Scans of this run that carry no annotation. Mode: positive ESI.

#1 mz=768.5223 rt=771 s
376.2594 | 1.00
377.2591 | 0.20
393.2871 | 0.77
394.2840 | 0.25

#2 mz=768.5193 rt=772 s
376.2592 | 1.00
377.2607 | 0.18
393.2878 | 0.62
394.2826 | 0.22

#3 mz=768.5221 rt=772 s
376.2584 | 1.00
377.2620 | 0.23
393.2865 | 0.62
394.2874 | 0.20

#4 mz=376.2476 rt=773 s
57.0718 | 0.04
85.0611 | 0.04
209.1305 | 0.42
210.1333 | 0.05
218.1297 | 0.12
219.1129 | 0.13
275.1668 | 0.14
292.2025 | 0.71
293.1845 | 0.68
294.1911 | 0.13
302.1848 | 1.00
303.1873 | 0.16
358.2479 | 0.24
359.2455 | 0.07

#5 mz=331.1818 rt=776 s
67.0538 | 0.18
69.0728 | 0.07
81.0832 | 0.12
107.0821 | 0.08
109.1011 | 1.00
159.0819 | 0.09
187.0751 | 0.13
189.0876 | 0.12
199.1097 | 0.08
203.0703 | 0.08
205.0904 | 0.19
213.1285 | 0.14
215.0660 | 0.09
225.0891 | 0.08
229.0871 | 0.12
231.0984 | 0.10
239.1158 | 0.08
245.1174 | 0.08
257.1268 | 0.10
313.1730 | 0.17
314.1780 | 0.07
315.1923 | 0.13

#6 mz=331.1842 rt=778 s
67.0540 | 0.23
83.0844 | 0.08
109.1001 | 1.00
110.1041 | 0.12
119.0479 | 0.08
157.0944 | 0.08
159.0771 | 0.20
159.1192 | 0.09
187.0749 | 0.12
189.0931 | 0.08
203.0683 | 0.15
205.0845 | 0.21
217.0912 | 0.15
223.0962 | 0.09
228.0702 | 0.08
229.0861 | 0.12
231.1007 | 0.18
243.0998 | 0.11
247.1046 | 0.09
313.1809 | 0.28
314.1978 | 0.09
331.1877 | 0.17

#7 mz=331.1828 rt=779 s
67.0547 | 0.09
69.0711 | 0.12
81.0700 | 0.11
109.1019 | 1.00
110.1045 | 0.10
159.0809 | 0.11
161.0953 | 0.09
175.0709 | 0.09
187.0769 | 0.12
187.1103 | 0.11
199.0843 | 0.08
201.0549 | 0.09
205.0858 | 0.33
211.0696 | 0.09
211.1089 | 0.09
215.0815 | 0.09
217.0844 | 0.14
229.0855 | 0.26
231.1023 | 0.08
257.1157 | 0.12
261.1052 | 0.10
313.1744 | 0.26

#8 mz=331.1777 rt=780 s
67.0539 | 0.15
81.0700 | 0.10
109.1017 | 1.00
110.1025 | 0.11
159.0838 | 0.17
173.0934 | 0.07
185.1123 | 0.07
187.0753 | 0.11
191.0608 | 0.08
203.0782 | 0.07
205.0847 | 0.24
211.1045 | 0.08
213.1373 | 0.07
227.1298 | 0.07
228.0750 | 0.07
229.0820 | 0.11
230.0898 | 0.07
243.0999 | 0.13
257.1219 | 0.13
261.1113 | 0.13
295.1615 | 0.07
313.1786 | 0.13

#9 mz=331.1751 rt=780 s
67.0537 | 0.13
69.0697 | 0.09
95.0845 | 0.09
107.0851 | 0.10
109.1006 | 1.00
110.1051 | 0.17
155.0900 | 0.08
157.0623 | 0.14
159.0774 | 0.24
189.0892 | 0.10
203.0784 | 0.17
205.0855 | 0.17
211.1475 | 0.09
217.1172 | 0.11
229.0916 | 0.12
230.0917 | 0.09
231.1003 | 0.11
239.1055 | 0.11
243.1058 | 0.22
295.1711 | 0.10
298.1570 | 0.12
313.1865 | 0.22

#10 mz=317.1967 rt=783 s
69.0672 | 0.20
83.0851 | 0.12
117.0712 | 0.11
131.0819 | 0.17
143.0866 | 1.00
144.0852 | 0.20
145.0261 | 0.27
156.0864 | 0.14
157.1082 | 0.22
159.0760 | 0.11
161.0923 | 0.12
173.0672 | 0.11
177.0534 | 0.31
187.0733 | 0.33
189.0933 | 0.17
199.1483 | 0.13
201.0883 | 0.14
213.1254 | 0.11
215.1084 | 0.15
229.1190 | 0.15
269.1956 | 0.16
315.2068 | 0.11

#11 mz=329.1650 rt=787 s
67.0567 | 0.09
81.0694 | 0.08
109.1012 | 1.00
110.1056 | 0.08
159.0754 | 0.10
183.0793 | 0.08
187.0733 | 0.18
203.0694 | 0.09
205.0898 | 0.15
211.1077 | 0.07
215.0695 | 0.08
217.0857 | 0.14
221.0851 | 0.07
225.1004 | 0.07
227.1688 | 0.07
229.0872 | 0.09
239.1007 | 0.13
243.0993 | 0.16
248.0977 | 0.07
257.1186 | 0.10
311.1645 | 0.07
313.1806 | 0.18

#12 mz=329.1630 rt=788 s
67.0542 | 0.15
81.0702 | 0.14
107.0861 | 0.08
109.1006 | 1.00
159.0822 | 0.08
187.0741 | 0.09
197.0882 | 0.13
199.0757 | 0.07
203.0760 | 0.08
205.0882 | 0.17
217.0844 | 0.13
225.0885 | 0.10
228.0885 | 0.08
229.0864 | 0.15
231.1042 | 0.08
239.1039 | 0.12
243.1058 | 0.14
249.1666 | 0.07
257.1187 | 0.13
285.1560 | 0.08
311.1518 | 0.10
313.1761 | 0.24

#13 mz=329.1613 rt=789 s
67.0535 | 0.16
95.0829 | 0.12
109.1006 | 1.00
110.1041 | 0.08
159.0819 | 0.10
183.0793 | 0.10
187.0732 | 0.11
203.0673 | 0.10
205.0864 | 0.15
211.0725 | 0.13
211.1121 | 0.12
215.0698 | 0.10
225.0926 | 0.13
229.0896 | 0.11
239.1077 | 0.12
248.0980 | 0.09
257.1148 | 0.09
271.1289 | 0.08
281.1619 | 0.09
298.1678 | 0.10
311.1670 | 0.08
313.1756 | 0.16

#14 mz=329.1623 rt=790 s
81.0674 | 0.12
109.1003 | 1.00
159.0803 | 0.16
171.0806 | 0.08
187.0733 | 0.18
199.0694 | 0.07
203.0651 | 0.11
205.0861 | 0.14
211.1073 | 0.09
213.0916 | 0.07
213.1271 | 0.08
215.0683 | 0.10
217.0841 | 0.11
225.0916 | 0.13
229.0848 | 0.11
230.0937 | 0.08
239.1075 | 0.10
243.1010 | 0.20
248.0998 | 0.08
271.1346 | 0.13
281.1600 | 0.09
313.1776 | 0.10

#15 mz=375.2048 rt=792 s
69.0683 | 0.12
83.0496 | 0.11
95.0494 | 0.27
95.0851 | 0.15
109.1047 | 0.07
157.0726 | 0.07
187.0739 | 0.10
189.0882 | 0.16
191.1445 | 0.09
201.1226 | 0.12
211.1104 | 0.18
215.1071 | 0.20
227.1067 | 0.28
228.1125 | 0.20
229.1188 | 0.19
241.1193 | 0.16
255.1315 | 0.08
269.1814 | 0.07
279.1729 | 0.13
297.1826 | 1.00
298.1911 | 0.20
315.1976 | 0.18

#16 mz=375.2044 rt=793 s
67.0552 | 0.13
69.0702 | 0.11
83.0495 | 0.21
95.0496 | 0.52
95.0866 | 0.11
173.1304 | 0.10
187.0812 | 0.10
189.0875 | 0.10
191.1445 | 0.11
201.0942 | 0.12
201.1233 | 0.33
202.1329 | 0.13
215.1067 | 0.28
227.1059 | 0.27
228.1118 | 0.40
229.1200 | 0.32
241.1205 | 0.24
255.1382 | 0.10
279.1758 | 0.19
297.1869 | 1.00
298.1878 | 0.26
315.1938 | 0.28

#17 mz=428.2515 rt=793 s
95.0498 | 0.69
95.0823 | 0.25
113.0962 | 0.69
119.0863 | 0.18
123.1161 | 0.16
133.1000 | 0.25
175.1472 | 0.33
177.1262 | 0.19
191.1429 | 0.69
201.1291 | 1.00
202.1317 | 0.22
219.1385 | 0.43
231.1445 | 0.19
237.1459 | 0.49
241.1943 | 0.18
251.1618 | 0.16
255.1594 | 0.20
297.1764 | 0.82
298.1757 | 0.17
315.1884 | 0.29
333.2057 | 0.24
375.2150 | 0.57

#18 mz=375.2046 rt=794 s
67.0536 | 0.17
69.0696 | 0.18
83.0489 | 0.25
95.0489 | 0.66
95.0864 | 0.13
173.1307 | 0.11
175.1452 | 0.11
189.0898 | 0.22
191.1413 | 0.13
201.0921 | 0.11
201.1290 | 0.34
211.1109 | 0.12
215.1083 | 0.14
227.1068 | 0.40
228.1167 | 0.27
229.1229 | 0.21
241.1225 | 0.17
279.1725 | 0.11
297.1855 | 1.00
298.1849 | 0.30
315.1943 | 0.35
316.1940 | 0.12

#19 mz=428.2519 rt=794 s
95.0491 | 0.59
95.0855 | 0.20
113.0958 | 0.55
119.0822 | 0.17
133.1012 | 0.13
173.1350 | 0.13
175.1479 | 0.41
191.1428 | 0.55
193.1577 | 0.11
201.1274 | 1.00
202.1302 | 0.13
219.1361 | 0.45
220.1391 | 0.16
237.1468 | 0.33
238.1523 | 0.11
255.1641 | 0.14
269.1892 | 0.30
297.1728 | 0.62
298.1851 | 0.18
315.1924 | 0.46
333.2061 | 0.18
375.2173 | 0.50

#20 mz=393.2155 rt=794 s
83.0491 | 0.11
95.0503 | 0.49
113.0976 | 0.11
119.0844 | 0.26
121.1014 | 0.11
133.1031 | 0.25
175.1503 | 0.24
191.1451 | 1.00
192.1467 | 0.11
193.1604 | 0.11
201.1274 | 0.66
219.1378 | 0.67
227.1069 | 0.13
228.1138 | 0.16
229.1170 | 0.23
237.1488 | 0.18
247.1323 | 0.11
251.1683 | 0.13
297.1823 | 0.65
315.1957 | 0.16
376.2610 | 0.98
377.2671 | 0.21

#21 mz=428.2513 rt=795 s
95.0481 | 0.60
95.0856 | 0.19
113.0959 | 0.64
119.0857 | 0.24
123.1148 | 0.23
133.1006 | 0.25
175.1474 | 0.49
191.1420 | 0.64
192.1474 | 0.16
201.1279 | 0.95
202.1314 | 0.32
219.1376 | 0.59
220.1433 | 0.15
231.1365 | 0.17
237.1483 | 0.36
241.1945 | 0.16
255.1621 | 0.24
269.1901 | 0.38
297.1749 | 1.00
298.1864 | 0.19
315.1933 | 0.59
375.2162 | 0.39

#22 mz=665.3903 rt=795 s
145.0661 | 0.07
177.0552 | 0.12
189.0546 | 0.55
190.0566 | 0.06
191.0704 | 0.32
192.0740 | 0.04
203.0701 | 0.66
204.0728 | 0.08
205.0861 | 0.12
217.0860 | 0.07
231.1004 | 0.08
245.1170 | 0.15
259.1313 | 0.26
260.1332 | 0.05
271.2044 | 0.05
297.1864 | 0.08
315.1949 | 1.00
316.2001 | 0.22
333.2046 | 0.32
334.2072 | 0.08

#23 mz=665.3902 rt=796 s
145.0645 | 0.05
177.0547 | 0.11
189.0545 | 0.53
190.0574 | 0.05
191.0701 | 0.31
203.0699 | 0.51
204.0730 | 0.07
205.0849 | 0.09
217.0862 | 0.07
231.1001 | 0.09
245.1175 | 0.14
259.1324 | 0.24
297.1847 | 0.06
315.1951 | 1.00
316.1989 | 0.19
333.2052 | 0.29
334.2072 | 0.07

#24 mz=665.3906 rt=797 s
125.1324 | 0.04
145.0655 | 0.04
177.0545 | 0.11
189.0547 | 0.55
190.0576 | 0.06
191.0699 | 0.30
203.0705 | 0.55
204.0739 | 0.07
205.0860 | 0.10
217.0863 | 0.06
231.1022 | 0.09
245.1165 | 0.15
259.1332 | 0.24
297.1855 | 0.05
315.1949 | 1.00
316.1977 | 0.22
333.2055 | 0.31
334.2084 | 0.06

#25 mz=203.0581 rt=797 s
91.0543 | 0.48
103.0530 | 0.08
115.0532 | 0.56
116.0613 | 0.28
128.0615 | 0.31
129.0702 | 0.55
130.0776 | 0.11
131.0458 | 0.09
131.0870 | 0.28
132.0600 | 0.11
132.0860 | 0.09
141.0694 | 0.55
144.0583 | 1.00
145.0589 | 0.14
155.0614 | 0.12
157.0671 | 0.49
158.0714 | 0.24
159.0767 | 0.25
169.0779 | 0.21
175.0641 | 0.08
185.0605 | 0.20
187.0775 | 0.11

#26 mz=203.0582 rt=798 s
91.0539 | 0.23
105.0694 | 0.06
115.0541 | 0.33
116.0646 | 0.16
117.0696 | 0.07
119.0853 | 0.06
128.0632 | 0.23
129.0684 | 0.60
131.0843 | 0.31
133.0641 | 0.06
141.0689 | 0.37
142.0705 | 0.06
144.0568 | 1.00
145.0616 | 0.08
146.0639 | 0.05
155.0606 | 0.07
157.0640 | 0.26
158.0741 | 0.13
159.0813 | 0.16
161.0604 | 0.06
169.0749 | 0.18
185.0582 | 0.19

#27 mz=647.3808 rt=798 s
111.1168 | 0.07
177.0527 | 0.16
191.0702 | 1.00
192.0721 | 0.16
203.0732 | 0.06
205.0839 | 0.27
217.0844 | 0.09
219.1005 | 0.10
231.1026 | 0.10
245.1237 | 0.11
247.1325 | 0.04
259.1332 | 0.09
260.1375 | 0.05
297.1868 | 0.21
315.1964 | 0.28
315.2825 | 0.05
316.1994 | 0.16
593.3444 | 0.09
611.3671 | 0.18
611.4552 | 0.06
612.3583 | 0.05
629.3823 | 0.05

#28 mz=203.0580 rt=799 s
91.0540 | 0.50
107.0482 | 0.19
115.0540 | 0.56
116.0625 | 0.38
117.0672 | 0.08
128.0603 | 0.38
129.0691 | 0.59
130.0757 | 0.15
131.0490 | 0.15
131.0849 | 0.49
133.0647 | 0.07
141.0696 | 0.48
144.0567 | 1.00
145.0606 | 0.22
155.0599 | 0.08
157.0636 | 0.25
158.0756 | 0.14
159.0802 | 0.30
161.0967 | 0.08
169.0749 | 0.21
175.0377 | 0.16
185.0606 | 0.30

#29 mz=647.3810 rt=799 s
111.1183 | 0.05
173.0653 | 0.05
177.0541 | 0.16
191.0714 | 1.00
192.0699 | 0.16
203.0731 | 0.19
205.0884 | 0.16
206.0878 | 0.05
219.1032 | 0.07
229.1183 | 0.04
231.1071 | 0.10
245.1222 | 0.17
247.1527 | 0.04
259.1366 | 0.17
272.2041 | 0.04
297.1875 | 0.17
313.1909 | 0.05
315.1943 | 0.31
593.3737 | 0.07
594.3941 | 0.04
611.3664 | 0.07
612.3682 | 0.06

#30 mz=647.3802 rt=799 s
69.0725 | 0.06
177.0557 | 0.07
189.0565 | 0.11
191.0704 | 1.00
192.0703 | 0.16
203.0748 | 0.09
205.0917 | 0.23
206.0838 | 0.06
217.0902 | 0.14
219.1028 | 0.06
231.0994 | 0.06
245.1233 | 0.09
247.1444 | 0.06
259.1335 | 0.11
271.2052 | 0.06
297.1819 | 0.23
298.1992 | 0.06
315.1969 | 0.38
316.1916 | 0.14
593.3823 | 0.06
611.3806 | 0.14
612.3837 | 0.06

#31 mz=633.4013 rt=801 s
159.0788 | 0.33
173.0996 | 0.13
185.0904 | 0.11
187.1071 | 0.09
201.1315 | 0.12
227.1468 | 0.15
228.1395 | 0.09
245.1446 | 0.10
283.2058 | 0.89
284.2047 | 0.22
455.2535 | 0.13
473.2608 | 0.20
487.2861 | 0.09
491.2748 | 0.13
559.3338 | 0.27
559.4092 | 0.15
560.3441 | 0.11
597.3938 | 0.26
598.3867 | 0.12
615.4003 | 1.00
616.4125 | 0.74
617.4229 | 0.08

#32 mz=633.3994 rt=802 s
159.0815 | 0.18
173.0972 | 0.09
177.1658 | 0.06
213.1279 | 0.09
227.1418 | 0.27
281.2025 | 0.06
283.2067 | 0.85
284.2097 | 0.23
301.2199 | 0.06
455.2633 | 0.06
456.2707 | 0.06
473.2703 | 0.12
491.2785 | 0.07
541.3373 | 0.07
559.3482 | 0.15
559.4251 | 0.06
560.3474 | 0.09
597.3915 | 0.26
598.3940 | 0.11
615.4028 | 1.00
616.4096 | 0.60
617.4174 | 0.07

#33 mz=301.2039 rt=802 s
69.0682 | 0.15
81.0670 | 0.17
109.1025 | 0.19
121.0642 | 0.15
159.0796 | 0.46
161.0925 | 0.28
171.0803 | 0.34
173.0968 | 0.48
175.1122 | 0.66
185.0977 | 0.65
186.1032 | 0.19
187.1143 | 0.22
199.1114 | 0.37
201.1242 | 0.21
213.1260 | 0.67
214.1263 | 0.21
215.1423 | 0.53
227.1436 | 1.00
228.1462 | 0.21
241.1621 | 0.35
283.2057 | 0.93
284.2092 | 0.22

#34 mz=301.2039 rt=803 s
69.0702 | 0.13
81.0687 | 0.17
159.0802 | 0.29
161.0969 | 0.27
171.0811 | 0.30
173.0952 | 0.45
174.1026 | 0.11
175.1107 | 0.51
185.0980 | 0.55
186.1033 | 0.11
199.1134 | 0.32
201.1277 | 0.27
212.1190 | 0.16
213.1246 | 0.50
214.1328 | 0.10
215.1449 | 0.69
227.1412 | 1.00
228.1497 | 0.20
241.1569 | 0.14
245.1534 | 0.16
283.2047 | 0.79
284.2049 | 0.13

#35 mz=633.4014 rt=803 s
111.1179 | 0.05
159.0816 | 0.24
171.0799 | 0.08
173.0979 | 0.11
213.1287 | 0.09
215.1413 | 0.05
227.1455 | 0.26
245.1593 | 0.06
283.2043 | 1.00
284.2094 | 0.18
301.2168 | 0.09
473.2646 | 0.16
474.2716 | 0.07
491.2758 | 0.10
505.2853 | 0.06
559.3454 | 0.21
560.3538 | 0.07
597.4000 | 0.22
598.3956 | 0.12
615.4052 | 0.95
616.4037 | 0.51
617.4155 | 0.09

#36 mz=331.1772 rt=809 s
67.0545 | 0.23
69.0700 | 0.17
83.0856 | 0.23
109.1004 | 1.00
145.0652 | 0.68
159.0798 | 0.70
177.0545 | 0.22
187.0764 | 0.16
189.0554 | 0.21
203.0724 | 0.56
205.0842 | 0.33
211.1120 | 0.17
217.0864 | 0.31
228.0793 | 0.19
229.0869 | 0.38
231.1008 | 0.25
243.1001 | 0.31
245.1129 | 0.17
257.1171 | 0.16
261.1131 | 0.19
313.1801 | 0.71
314.1851 | 0.22

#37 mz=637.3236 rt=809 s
95.0835 | 0.19
109.1017 | 0.40
123.1161 | 0.14
189.0519 | 0.13
191.0693 | 0.81
192.0719 | 0.10
203.0702 | 0.41
204.0694 | 0.13
205.0889 | 0.19
231.0844 | 0.09
243.1018 | 0.10
245.1113 | 0.13
257.1183 | 0.11
271.1295 | 0.42
289.1426 | 0.37
295.1655 | 0.41
301.1739 | 0.09
313.1799 | 1.00
314.1816 | 0.22
331.1842 | 0.26
332.1956 | 0.11
619.3345 | 0.10

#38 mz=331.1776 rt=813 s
67.0537 | 0.17
69.0689 | 0.14
83.0850 | 0.12
109.1018 | 1.00
110.1043 | 0.12
131.0865 | 0.12
145.0649 | 0.50
159.0801 | 0.39
177.0537 | 0.14
187.0730 | 0.13
189.0534 | 0.14
203.0734 | 0.30
205.0861 | 0.22
217.0860 | 0.20
225.0934 | 0.14
229.0863 | 0.32
231.1007 | 0.14
243.1002 | 0.23
257.1187 | 0.13
261.1134 | 0.19
313.1789 | 0.50
314.1791 | 0.13

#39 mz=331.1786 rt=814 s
81.0677 | 0.11
83.0859 | 0.11
109.1009 | 1.00
110.1060 | 0.13
131.0870 | 0.11
145.0639 | 0.37
159.0805 | 0.36
177.0564 | 0.12
185.0613 | 0.12
187.0758 | 0.14
189.0557 | 0.14
203.0709 | 0.32
205.0864 | 0.32
217.0875 | 0.17
229.0882 | 0.32
231.1010 | 0.17
239.1096 | 0.11
243.1011 | 0.25
257.1180 | 0.12
261.1145 | 0.16
313.1795 | 0.63
314.1813 | 0.13

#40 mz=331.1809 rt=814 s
67.0538 | 0.17
83.0849 | 0.15
95.0846 | 0.12
109.1005 | 1.00
145.0651 | 0.39
159.0799 | 0.44
177.0530 | 0.17
185.0965 | 0.12
187.0751 | 0.14
189.0552 | 0.16
191.0749 | 0.11
203.0705 | 0.22
205.0853 | 0.25
211.1116 | 0.11
217.0867 | 0.18
228.0788 | 0.12
229.0878 | 0.30
231.1003 | 0.16
243.1048 | 0.22
261.1144 | 0.19
313.1787 | 0.58
314.1879 | 0.12

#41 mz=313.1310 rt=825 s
69.0697 | 0.41
83.0109 | 0.30
95.0874 | 0.32
159.0485 | 0.13
159.0771 | 0.22
173.0641 | 0.33
203.0674 | 0.18
211.0716 | 0.14
213.0532 | 0.35
215.0693 | 0.21
217.0487 | 1.00
219.0643 | 0.20
227.0702 | 0.27
229.0923 | 0.21
231.0638 | 0.37
239.0702 | 0.20
239.1081 | 0.14
243.0656 | 0.29
253.0883 | 0.17
253.1257 | 0.19
257.0846 | 0.38
295.1346 | 0.23

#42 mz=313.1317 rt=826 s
69.0699 | 0.48
83.0134 | 0.23
83.0882 | 0.14
95.0843 | 0.36
145.0661 | 0.16
159.0475 | 0.19
173.0592 | 0.31
197.0615 | 0.19
211.0743 | 0.16
213.0603 | 0.24
217.0511 | 1.00
218.0531 | 0.14
227.0700 | 0.21
229.0452 | 0.17
229.1163 | 0.15
230.0516 | 0.13
231.0655 | 0.49
239.0719 | 0.29
243.0650 | 0.24
245.0753 | 0.17
257.0847 | 0.28
295.1319 | 0.18

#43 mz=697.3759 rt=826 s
227.0659 | 0.06
229.0934 | 0.05
243.1040 | 0.18
259.0948 | 0.13
273.1056 | 0.15
291.1131 | 0.08
298.1313 | 0.05
307.0936 | 0.05
311.1595 | 0.30
312.1672 | 0.09
315.1999 | 0.11
329.1735 | 1.00
330.1833 | 0.20
331.1968 | 0.15
332.2007 | 0.04
333.2050 | 0.06
347.1835 | 0.56
348.1860 | 0.28
349.2082 | 0.09
430.2801 | 0.04
516.4147 | 0.05
521.8000 | 0.05

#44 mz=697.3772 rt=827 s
191.0757 | 0.06
227.0665 | 0.04
229.1268 | 0.04
231.1017 | 0.04
241.0878 | 0.06
243.1013 | 0.15
259.0948 | 0.10
273.1122 | 0.07
291.1234 | 0.06
292.1245 | 0.06
311.1658 | 0.32
312.1581 | 0.12
313.1846 | 0.05
329.1733 | 1.00
330.1749 | 0.26
331.1906 | 0.10
332.1874 | 0.05
347.1882 | 0.51
348.1867 | 0.14
349.1970 | 0.07
475.3557 | 0.05
679.4218 | 0.05

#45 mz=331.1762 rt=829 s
67.0533 | 0.15
69.0717 | 0.05
81.0682 | 0.09
83.0857 | 0.04
95.0849 | 0.07
109.1014 | 1.00
110.1046 | 0.07
145.0648 | 0.09
159.0806 | 0.12
177.0552 | 0.05
187.0732 | 0.10
191.0684 | 0.05
199.0763 | 0.04
203.0726 | 0.07
205.0863 | 0.16
211.1091 | 0.06
217.0892 | 0.08
228.0739 | 0.06
229.0882 | 0.11
231.1034 | 0.12
243.1001 | 0.08
313.1812 | 0.17

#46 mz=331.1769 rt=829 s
67.0539 | 0.09
69.0708 | 0.07
81.0707 | 0.06
95.0856 | 0.06
109.1008 | 1.00
110.1033 | 0.09
145.0628 | 0.06
159.0806 | 0.15
187.0745 | 0.07
197.0945 | 0.05
203.0668 | 0.06
205.0858 | 0.17
217.0840 | 0.09
228.0751 | 0.06
229.0843 | 0.14
230.0904 | 0.06
231.0999 | 0.06
243.1017 | 0.10
248.1067 | 0.06
257.1155 | 0.06
313.1780 | 0.19
314.1753 | 0.06

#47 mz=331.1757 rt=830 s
67.0548 | 0.15
81.0704 | 0.08
109.1009 | 1.00
110.1037 | 0.08
145.0632 | 0.11
159.0819 | 0.12
177.0529 | 0.05
187.0745 | 0.10
203.0723 | 0.07
205.0882 | 0.15
211.0746 | 0.05
211.1100 | 0.05
214.0621 | 0.05
217.0885 | 0.07
225.0867 | 0.06
229.0858 | 0.14
231.1040 | 0.07
243.1003 | 0.06
245.1188 | 0.05
257.1182 | 0.08
261.1138 | 0.07
313.1818 | 0.17

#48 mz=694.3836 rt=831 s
91.0353 | 0.09
95.0844 | 0.08
145.0568 | 0.19
149.1334 | 0.12
163.0572 | 0.48
165.1303 | 0.06
243.1114 | 0.10
243.2062 | 0.35
244.2144 | 0.16
261.2195 | 0.73
262.2292 | 0.27
273.1107 | 0.13
291.1150 | 0.07
311.1638 | 0.14
329.1741 | 0.31
329.2192 | 0.09
331.1927 | 0.11
335.2614 | 0.27
336.2598 | 0.10
347.1801 | 0.17
353.2672 | 1.00
354.2688 | 0.35

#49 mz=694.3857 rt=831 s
81.0691 | 0.06
85.0289 | 0.05
91.0368 | 0.08
109.0994 | 0.07
123.1174 | 0.08
145.0535 | 0.09
163.0586 | 0.38
163.1457 | 0.06
164.0653 | 0.05
165.1617 | 0.05
243.2113 | 0.23
244.2433 | 0.05
261.2225 | 0.78
262.2241 | 0.12
329.1772 | 0.14
331.1780 | 0.07
335.2562 | 0.15
347.2011 | 0.12
349.1995 | 0.06
353.2667 | 1.00
354.2785 | 0.22
355.2623 | 0.05

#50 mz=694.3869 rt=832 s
91.0390 | 0.04
109.1018 | 0.07
137.1304 | 0.05
145.0457 | 0.10
149.1315 | 0.05
163.0612 | 0.22
163.1496 | 0.08
243.2092 | 0.13
244.2160 | 0.04
261.2213 | 0.55
262.2222 | 0.07
329.1771 | 0.11
335.2550 | 0.11
347.1785 | 0.05
353.2676 | 1.00
354.2719 | 0.22
355.2635 | 0.04

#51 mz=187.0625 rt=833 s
91.0529 | 0.08
103.0538 | 0.06
105.0703 | 0.10
115.0575 | 0.12
117.0690 | 0.16
128.0623 | 1.00
129.0657 | 0.10
141.0657 | 0.12
143.0847 | 0.34
144.0871 | 0.07
145.0643 | 0.05
155.0593 | 0.10
169.0714 | 0.11

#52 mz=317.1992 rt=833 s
69.0701 | 0.13
71.0855 | 0.07
117.0703 | 0.05
128.0603 | 0.14
129.0708 | 0.08
131.0860 | 0.08
142.0766 | 0.08
143.0863 | 1.00
144.0919 | 0.16
145.1007 | 0.08
149.0641 | 0.04
157.1019 | 0.21
169.0695 | 0.08
173.0590 | 0.06
173.0991 | 0.04
175.0755 | 0.13
187.0765 | 0.52
188.0837 | 0.06
189.0925 | 0.07
201.0962 | 0.09
203.1074 | 0.05
215.1079 | 0.06

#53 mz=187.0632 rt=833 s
91.0540 | 0.09
115.0556 | 0.11
127.0549 | 0.06
128.0612 | 1.00
129.0662 | 0.06
141.0687 | 0.15
142.0750 | 0.05
143.0884 | 0.17
144.0816 | 0.04
145.0633 | 0.05
155.0601 | 0.08
169.0732 | 0.12

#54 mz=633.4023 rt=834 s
143.0895 | 0.06
175.0750 | 0.11
187.0749 | 1.00
188.0783 | 0.12
189.0907 | 0.11
201.0893 | 0.08
203.1045 | 0.05
215.1037 | 0.05
243.1361 | 0.17
281.1921 | 0.12
282.1888 | 0.06
299.2016 | 0.48
300.2098 | 0.10
317.2107 | 0.08

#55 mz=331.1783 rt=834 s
67.0536 | 0.14
69.0699 | 0.04
81.0694 | 0.09
109.1010 | 1.00
110.1042 | 0.08
159.0803 | 0.06
187.0742 | 0.09
205.0853 | 0.15
217.0868 | 0.05
229.0845 | 0.11
231.0992 | 0.06
243.1041 | 0.06
261.1116 | 0.04
313.1782 | 0.13

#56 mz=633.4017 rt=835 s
143.0850 | 0.06
175.0760 | 0.15
187.0757 | 1.00
188.0762 | 0.12
189.0905 | 0.13
201.0899 | 0.10
203.1054 | 0.07
215.1091 | 0.04
243.1406 | 0.09
281.1884 | 0.13
299.2003 | 0.52
300.2004 | 0.07
317.2120 | 0.08

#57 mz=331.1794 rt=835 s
67.0538 | 0.16
81.0700 | 0.05
83.0849 | 0.06
95.0849 | 0.05
109.1013 | 1.00
110.1055 | 0.10
159.0784 | 0.08
187.0759 | 0.09
205.0869 | 0.16
217.0852 | 0.06
228.0797 | 0.05
229.0864 | 0.12
231.1015 | 0.07
243.1020 | 0.08
313.1792 | 0.14

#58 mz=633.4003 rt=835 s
143.0868 | 0.06
175.0770 | 0.13
187.0748 | 1.00
188.0779 | 0.14
189.0925 | 0.14
201.0922 | 0.09
203.1070 | 0.07
215.1101 | 0.04
243.1368 | 0.10
281.1922 | 0.15
299.2014 | 0.44
300.2009 | 0.10
317.2088 | 0.10

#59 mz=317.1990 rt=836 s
69.0708 | 0.10
71.0868 | 0.11
128.0618 | 0.11
129.0673 | 0.07
131.0877 | 0.09
142.0767 | 0.04
143.0866 | 1.00
144.0885 | 0.11
145.1004 | 0.10
157.1010 | 0.14
158.1044 | 0.05
159.1131 | 0.04
169.0652 | 0.14
171.1158 | 0.05
173.0584 | 0.10
175.0760 | 0.12
187.0750 | 0.44
188.0788 | 0.06
189.0954 | 0.06
201.0937 | 0.06
205.0867 | 0.04
215.1120 | 0.08

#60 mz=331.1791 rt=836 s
67.0543 | 0.13
81.0685 | 0.06
109.1013 | 1.00
110.1043 | 0.09
159.0801 | 0.06
187.0762 | 0.09
205.0854 | 0.17
217.0859 | 0.06
228.0795 | 0.04
229.0865 | 0.11
231.1002 | 0.04
243.1023 | 0.06
261.1129 | 0.04
313.1799 | 0.11
314.1857 | 0.04

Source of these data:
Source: Eremophila glabra
Instrument: micrOTOF-Q II
Preparation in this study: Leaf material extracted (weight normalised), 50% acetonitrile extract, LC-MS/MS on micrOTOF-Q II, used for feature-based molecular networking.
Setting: eremean
Phylogenetic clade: h14
Material: leaf extract
Project: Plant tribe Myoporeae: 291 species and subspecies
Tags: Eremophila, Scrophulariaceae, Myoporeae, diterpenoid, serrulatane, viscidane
